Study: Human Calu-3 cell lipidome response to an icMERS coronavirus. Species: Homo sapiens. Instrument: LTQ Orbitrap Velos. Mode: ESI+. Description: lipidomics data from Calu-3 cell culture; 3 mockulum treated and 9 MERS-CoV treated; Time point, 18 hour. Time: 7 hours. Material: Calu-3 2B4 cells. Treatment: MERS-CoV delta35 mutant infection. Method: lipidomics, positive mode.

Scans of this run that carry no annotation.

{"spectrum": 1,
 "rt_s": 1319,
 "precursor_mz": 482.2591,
 "m_z": [104.009,167.874,421.224,422.293,423.390,424.359,439.351,447.430,463.484,464.382,465.423],
 "i": [10,11,100,9,1,2,2,1,3,7,10]}

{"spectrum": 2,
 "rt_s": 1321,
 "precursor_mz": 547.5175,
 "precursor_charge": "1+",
 "m_z": [233.134,245.180,251.157,263.175,268.179,280.188,529.323,530.410],
 "i": [1,7,1,15,38,100,2,2]}

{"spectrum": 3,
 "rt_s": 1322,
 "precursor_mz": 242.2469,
 "m_z": [88.055,102.063,103.003,116.033,120.976,123.084,135.173,139.969,144.129,158.122,169.112,182.142,183.133,187.093,198.046,200.122,205.225,206.193,207.229,223.175,224.257,225.161],
 "i": [36,18,6,18,6,11,7,9,7,16,7,11,7,11,6,17,8,15,15,21,100,79]}

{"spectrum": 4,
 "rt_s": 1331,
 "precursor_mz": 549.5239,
 "m_z": [245.162,246.252,247.293,251.162,252.262,263.216,264.215,265.239,268.207,269.253,270.223,280.231,281.241,282.238,444.337,461.307,462.360,486.289,489.392,491.415,531.518,532.501],
 "i": [4,5,4,2,1,6,13,7,25,33,19,51,100,61,3,2,2,3,3,2,12,4]}

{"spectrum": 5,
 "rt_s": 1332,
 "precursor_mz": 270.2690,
 "m_z": [97.136,128.061,129.099,136.161,139.101,143.084,150.078,151.067,157.092,164.125,171.139,172.175,178.154,179.203,185.156,186.088,214.269,233.266,234.203,235.197,252.212,253.235],
 "i": [2,2,2,2,2,2,2,2,2,2,2,2,2,2,2,2,3,7,14,52,27,100]}

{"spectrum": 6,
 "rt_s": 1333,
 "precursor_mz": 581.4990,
 "m_z": [302.272,393.376,440.717,441.461,447.268,448.059,461.461,465.483,507.511,517.388,518.606,521.527,523.240,524.320,525.279,535.512,545.972,562.755,563.460,564.363,565.158,581.497],
 "i": [10,8,10,21,25,10,5,4,6,5,5,12,10,5,6,18,12,7,34,26,7,100]}

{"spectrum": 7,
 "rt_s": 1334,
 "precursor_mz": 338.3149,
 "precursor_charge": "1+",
 "m_z": [180.153,184.131,212.131,221.157,226.185,239.130,240.162,242.186,254.309,265.213,268.247,270.221,275.324,278.264,279.344,282.236,296.363,302.228,303.283,320.309,321.324,336.240],
 "i": [3,3,5,3,9,3,12,5,8,3,4,11,9,6,5,12,11,4,31,66,100,3]}

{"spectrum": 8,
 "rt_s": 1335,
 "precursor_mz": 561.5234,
 "m_z": [165.122,179.152,245.175,246.201,247.186,263.194,264.217,265.251,280.217,281.233,282.240,427.218,443.370,461.263,473.563,501.387,503.427,525.459,526.547,543.485,544.517],
 "i": [1,1,5,6,3,8,13,6,60,100,49,2,2,4,1,1,2,2,3,11,15]}

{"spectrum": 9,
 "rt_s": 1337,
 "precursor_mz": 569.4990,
 "m_z": [290.072,302.346,303.265,313.174,341.277,381.313,430.977,465.253,483.304,484.245,485.297,495.511,509.425,511.294,526.552,527.585,533.256,534.495,551.424,552.442,553.592,560.822],
 "i": [19,29,14,18,16,15,19,55,76,19,26,18,37,47,16,16,15,24,100,82,25,31]}

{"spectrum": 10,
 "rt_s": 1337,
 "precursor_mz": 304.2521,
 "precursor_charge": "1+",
 "m_z": [121.060,135.065,148.985,163.143,173.077,175.160,177.102,184.190,189.094,201.087,202.104,203.094,206.125,219.183,220.137,227.207,245.250,248.240,259.243,269.204,286.252,287.213],
 "i": [1,3,3,5,2,3,5,2,9,14,5,9,2,2,3,2,3,2,5,26,12,100]}

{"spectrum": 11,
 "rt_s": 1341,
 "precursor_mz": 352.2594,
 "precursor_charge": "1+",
 "m_z": [97.107,123.057,126.962,128.072,152.098,194.136,222.174,236.250,239.138,240.141,270.215,289.241,291.345,294.277,296.251,308.251,310.316,317.354,324.353,334.278,335.272,352.256],
 "i": [1,1,9,1,1,1,2,1,42,18,2,2,1,1,1,2,1,11,2,55,51,100]}

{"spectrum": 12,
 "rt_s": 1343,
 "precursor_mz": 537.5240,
 "m_z": [104.107,149.044,158.825,184.073,268.259,269.267,281.051,282.052,294.997,299.060,300.063,304.905,322.913,405.333,416.037,419.850,435.847,445.032,463.375,473.534,477.392,478.864],
 "i": [23,14,5,31,8,9,18,18,5,8,12,19,9,7,15,37,10,5,9,5,9,100]}

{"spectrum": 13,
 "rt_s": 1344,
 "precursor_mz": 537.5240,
 "m_z": [233.206,234.281,252.257,268.278,269.259,270.261,271.208,281.195,282.198,365.312,405.423,449.449,463.470,477.448,478.817,479.487,501.464,504.259,505.211,519.485,520.374,521.262],
 "i": [2,3,3,51,100,61,2,4,2,2,3,2,4,9,2,2,2,6,3,20,14,4]}

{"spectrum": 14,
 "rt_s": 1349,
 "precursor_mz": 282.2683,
 "m_z": [95.080,128.004,137.071,142.079,149.092,150.107,151.096,152.138,156.080,164.096,165.112,166.217,170.132,171.095,184.144,185.141,223.247,245.293,246.253,247.259,264.273,265.264],
 "i": [2,2,2,2,3,2,2,2,2,2,2,3,2,2,2,3,2,3,46,23,100,54]}

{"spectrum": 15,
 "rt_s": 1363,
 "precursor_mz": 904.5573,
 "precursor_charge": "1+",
 "m_z": [147.117,239.046,268.264,295.108,337.023,393.086,469.117,525.179,581.242,637.305],
 "i": [3,2,1,2,16,25,8,51,100,8]}

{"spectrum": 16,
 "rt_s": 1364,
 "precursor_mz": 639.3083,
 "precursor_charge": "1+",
 "m_z": [337.024,338.027,339.028,393.086,394.089,395.091,470.122,471.123,525.179,526.183,527.185,582.245,583.248,639.311],
 "i": [2,3,2,5,8,6,2,2,2,15,30,24,100,16]}

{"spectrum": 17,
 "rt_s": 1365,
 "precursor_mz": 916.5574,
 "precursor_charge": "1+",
 "m_z": [245.226,263.236,280.263,337.022,393.085,469.116,525.179,581.242,637.305],
 "i": [1,2,1,2,6,1,20,100,32]}

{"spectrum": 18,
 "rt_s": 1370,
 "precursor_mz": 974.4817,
 "m_z": [376.357,455.261,581.416,599.672,637.493,640.382,654.540,656.370,657.120,659.464,699.434,825.758,826.716,915.850],
 "i": [9,9,6,2,77,8,34,100,31,44,4,15,6,8]}

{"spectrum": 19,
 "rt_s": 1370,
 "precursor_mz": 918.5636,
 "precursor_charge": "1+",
 "m_z": [95.085,245.226,246.229,263.236,264.240,337.024,338.028,393.086,394.089,395.091,470.123,525.179,526.183,527.185,581.242,582.245,583.248,637.304,638.308,639.311],
 "i": [1,2,1,2,2,2,2,7,5,2,2,12,22,14,41,100,81,9,30,33]}

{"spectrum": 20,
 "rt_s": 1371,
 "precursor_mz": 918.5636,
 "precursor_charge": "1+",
 "m_z": [263.250,280.199,281.205,282.197,581.285,582.299,583.310,637.398,638.383,639.318],
 "i": [1,5,4,1,2,3,3,31,95,100]}

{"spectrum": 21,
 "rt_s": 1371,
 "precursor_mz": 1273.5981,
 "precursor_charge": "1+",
 "m_z": [108.887,147.117,154.083,199.075,268.320,295.113,337.024,393.086,469.118,509.280,525.179,581.242,610.769,637.306,668.051,691.870,738.802,839.155,957.631,979.929,1037.504,1248.747],
 "i": [3,3,2,2,2,3,25,30,10,2,55,100,2,8,2,2,2,2,2,2,2,3]}

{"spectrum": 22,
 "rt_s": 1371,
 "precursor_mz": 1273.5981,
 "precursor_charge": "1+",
 "m_z": [469.275,525.237,581.312,637.372,638.299],
 "i": [3,15,41,100,1]}

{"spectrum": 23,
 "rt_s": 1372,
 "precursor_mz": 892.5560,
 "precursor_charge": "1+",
 "m_z": [256.263,337.022,393.086,469.113,525.179,581.242,637.305],
 "i": [13,2,6,2,21,100,34]}

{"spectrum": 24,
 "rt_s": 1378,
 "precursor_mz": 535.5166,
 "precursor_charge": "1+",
 "m_z": [245.173,256.220,263.161,268.213,278.984,280.204,280.972,475.443,517.381,518.424,519.226],
 "i": [6,17,13,28,1,100,1,2,4,2,1]}

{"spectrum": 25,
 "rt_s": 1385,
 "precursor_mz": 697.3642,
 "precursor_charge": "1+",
 "m_z": [166.072,191.941,212.208,252.833,273.264,278.305,337.023,393.086,520.702,525.177,581.242,608.985,637.303,659.280],
 "i": [2,2,2,2,2,2,5,12,3,28,100,3,16,8]}

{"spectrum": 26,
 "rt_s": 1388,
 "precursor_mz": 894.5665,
 "m_z": [184.073,207.997,256.263,257.267,258.270,394.092,469.085,493.112,494.113,525.179,526.181,527.187,581.243,582.245,583.248,637.305,638.308,639.311,659.287,660.288],
 "i": [2,2,15,12,2,2,1,16,2,6,10,6,36,100,91,17,70,84,15,4]}

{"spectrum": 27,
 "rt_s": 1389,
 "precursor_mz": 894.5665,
 "m_z": [256.232,582.374,583.337,637.467,638.441,639.385,659.352],
 "i": [1,3,2,25,85,100,2]}

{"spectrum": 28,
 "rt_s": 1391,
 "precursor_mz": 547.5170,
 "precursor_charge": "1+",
 "m_z": [149.019,245.246,263.287,268.217,275.260,280.220,281.043,292.237,337.302,443.358,461.415,487.518,488.434,489.330,511.484,521.387,529.732,530.576,531.551],
 "i": [1,6,12,23,1,100,1,5,1,2,1,3,2,1,2,1,10,10,2]}

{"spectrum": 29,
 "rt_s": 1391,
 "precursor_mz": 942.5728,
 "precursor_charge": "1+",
 "m_z": [289.252,337.024,393.086,469.116,525.179,581.242,637.305],
 "i": [2,2,7,2,24,100,27]}

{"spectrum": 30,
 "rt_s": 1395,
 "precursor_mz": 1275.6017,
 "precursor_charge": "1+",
 "m_z": [337.148,469.176,470.239,471.267,525.254,526.238,527.286,581.324,582.317,583.332,637.400,638.399,639.382],
 "i": [1,2,2,1,13,13,5,31,38,22,62,100,59]}
